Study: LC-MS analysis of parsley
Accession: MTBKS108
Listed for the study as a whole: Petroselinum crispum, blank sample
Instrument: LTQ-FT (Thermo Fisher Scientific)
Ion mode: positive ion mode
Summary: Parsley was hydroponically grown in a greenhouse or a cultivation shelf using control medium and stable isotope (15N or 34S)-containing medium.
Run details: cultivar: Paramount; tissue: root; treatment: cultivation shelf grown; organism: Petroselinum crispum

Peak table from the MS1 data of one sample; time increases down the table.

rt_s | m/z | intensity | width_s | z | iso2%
6045 | 325.218 | 1.7e4 | 11 | - | -
6049 | 570.461 | 1.7e4 | 18 | 1 | -
6051 | 489.264 | 3.9e4 | 11 | 1 | -
6051 | 411.255 | 2.2e4 | 11 | 1 | -
6053 | 207.102 | 3.4e4 | 11 | 1 | -
6053 | 434.271 | 1.5e4 | 14 | 1 | -
6056 | 391.265 | 5.0e4 | 12 | 1 | -
6058 | 355.228 | 2.4e4 | 9 | 1 | -
6058 | 327.273 | 1.9e4 | 46 | - | -
6058 | 924.279 | 1.8e4 | 44 | 1 | 58
6063 | 526.434 | 4.1e4 | 16 | 1 | -
6063 | 280.265 | 3.1e4 | 7 | - | -
6065 | 409.276 | 1.0e5 | 12 | 1 | -
6065 | 440.318 | 3.9e4 | 12 | - | -
6065 | 426.302 | 3.2e4 | 9 | 1 | -
6065 | 469.167 | 3.1e4 | 12 | 1 | -
6065 | 454.334 | 2.5e4 | 12 | 1 | -
6068 | 592.552 | 9.0e4 | 14 | 1 | 3
6068 | 280.265 | 6.1e4 | 9 | 1 | -
6070 | 306.244 | 8.4e4 | 14 | 1 | -
6070 | 338.270 | 4.5e4 | 14 | 1 | -
6070 | 559.322 | 1.7e4 | 14 | 1 | -
6072 | 603.419 | 9.7e4 | 14 | 1 | -
6072 | 485.344 | 4.9e4 | 11 | 1 | -
6072 | 482.408 | 3.7e4 | 16 | 1 | -
6081 | 1148.852 | 9.9e4 | 104 | 1 | 13
6081 | 377.286 | 2.3e4 | 12 | 1 | -
6084 | 447.255 | 4.0e4 | 14 | 1 | -
6084 | 375.270 | 3.9e4 | 9 | 1 | -
6084 | 426.303 | 2.1e4 | 12 | - | -
6084 | 391.265 | 2.1e4 | 14 | 1 | -
6086 | 401.261 | 4.2e4 | 9 | 1 | -
6086 | 713.549 | 2.8e4 | 9 | 1 | -
6086 | 938.874 | 1.9e4 | 16 | - | -
6091 | 336.328 | 7.7e4 | 16 | 1 | -
6093 | 603.419 | 1.0e5 | 16 | 1 | -
6093 | 535.345 | 3.8e4 | 12 | 1 | -
6100 | 346.221 | 5.1e4 | 11 | 1 | -
6100 | 658.509 | 2.6e4 | 11 | 1 | -
6104 | 389.249 | 4.5e4 | 11 | 1 | -
6104 | 592.552 | 2.3e4 | 16 | 1 | -
6107 | 679.437 | 4.2e4 | 18 | 1 | 7
6109 | 808.426 | 8.6e4 | 17 | 1 | 3
6116 | 603.419 | 6.5e4 | 16 | - | -
6116 | 503.355 | 4.6e4 | 12 | 1 | -
6116 | 438.381 | 2.1e4 | 16 | 1 | -
6118 | 391.265 | 6.7e4 | 11 | 1 | -
6118 | 889.516 | 2.2e4 | 49 | 1 | -
6121 | 937.870 | 2.6e4 | 28 | - | -
6123 | 653.576 | 8.9e4 | 141 | 1 | 4
6125 | 889.507 | 3.6e4 | 105 | 1 | 20
6125 | 889.492 | 2.0e4 | 58 | - | -
6149 | 607.260 | 2.4e4 | 12 | 1 | -
6149 | 389.250 | 1.6e4 | 14 | 1 | -
6151 | 603.420 | 3.2e4 | 19 | 1 | -
6155 | 538.392 | 2.9e4 | 12 | 1 | -
6158 | 554.179 | 6.0e4 | 12 | 1 | 12
6158 | 519.142 | 4.6e4 | 12 | 1 | 9
6158 | 352.323 | 2.6e4 | 14 | 1 | -
6158 | 371.103 | 1.6e4 | 12 | 1 | -
6163 | 889.519 | 2.0e4 | 12 | - | -
6165 | 491.318 | 6.8e4 | 10 | 1 | -
6165 | 522.361 | 6.6e4 | 12 | 1 | -
6165 | 536.377 | 3.4e4 | 10 | 1 | -
6165 | 473.308 | 2.2e4 | 10 | - | -
6170 | 762.421 | 3.2e4 | 12 | 1 | -
6170 | 482.329 | 2.5e4 | 10 | 1 | -
6170 | 496.345 | 2.0e4 | 10 | 1 | -
6175 | 927.507 | 1.6e4 | 83 | 1 | 13
6187 | 566.424 | 2.9e4 | 10 | 1 | -
6187 | 559.323 | 2.6e4 | 10 | - | -
6192 | 679.438 | 1.9e4 | 15 | 1 | -
6195 | 362.250 | 2.1e4 | 13 | - | -
6197 | 617.424 | 1.7e4 | 25 | 1 | -
6202 | 534.383 | 6.4e4 | 10 | 1 | -
6202 | 594.420 | 5.7e4 | 20 | 1 | 2
6202 | 580.404 | 2.6e4 | 20 | 1 | 4
6202 | 520.367 | 1.9e4 | 10 | 1 | -
6207 | 205.196 | 1.9e4 | 8 | - | -
6220 | 205.196 | 6.5e4 | 20 | 1 | -
6230 | 599.413 | 8.8e4 | 33 | - | -
6230 | 601.425 | 6.3e4 | 13 | 1 | -
6235 | 508.382 | 4.5e4 | 10 | 1 | -
6237 | 459.328 | 9.7e4 | 15 | 1 | 2
6243 | 802.583 | 1.1e5 | 12 | 1 | 5
6243 | 463.334 | 1.1e5 | 15 | 1 | 2
6243 | 767.546 | 2.7e4 | 12 | 1 | -
6245 | 424.313 | 2.1e4 | 17 | 1 | -
6247 | 550.392 | 7.5e4 | 12 | 1 | -
6247 | 589.413 | 5.9e4 | 15 | 1 | 3
6247 | 527.316 | 4.1e4 | 12 | 1 | -
6247 | 487.323 | 3.3e4 | 9 | 1 | -
6247 | 543.290 | 2.7e4 | 9 | 1 | -
6252 | 468.349 | 1.1e5 | 14 | 1 | 2
6252 | 508.381 | 2.1e4 | 14 | - | -
6252 | 461.248 | 1.7e4 | 14 | 1 | -
6260 | 568.552 | 4.4e4 | 15 | 1 | 4
6260 | 256.264 | 3.4e4 | 18 | 1 | -
6260 | 328.265 | 2.3e4 | 13 | 1 | -
6262 | 205.196 | 3.1e4 | 10 | - | -
6262 | 600.421 | 2.4e4 | 15 | 1 | 6
6265 | 561.382 | 4.2e4 | 13 | 1 | 3
6270 | 205.196 | 3.7e4 | 13 | 1 | -
6280 | 841.518 | 3.0e4 | 44 | 1 | 6
6280 | 850.578 | 2.9e4 | 59 | 1 | 8
6283 | 282.280 | 6.5e4 | 8 | 1 | -
6283 | 857.492 | 6.5e4 | 59 | 1 | 6
6291 | 594.568 | 9.0e4 | 19 | 1 | 3
6299 | 587.426 | 2.3e4 | 11 | 1 | -
6311 | 494.811 | 3.9e4 | 12 | - | -
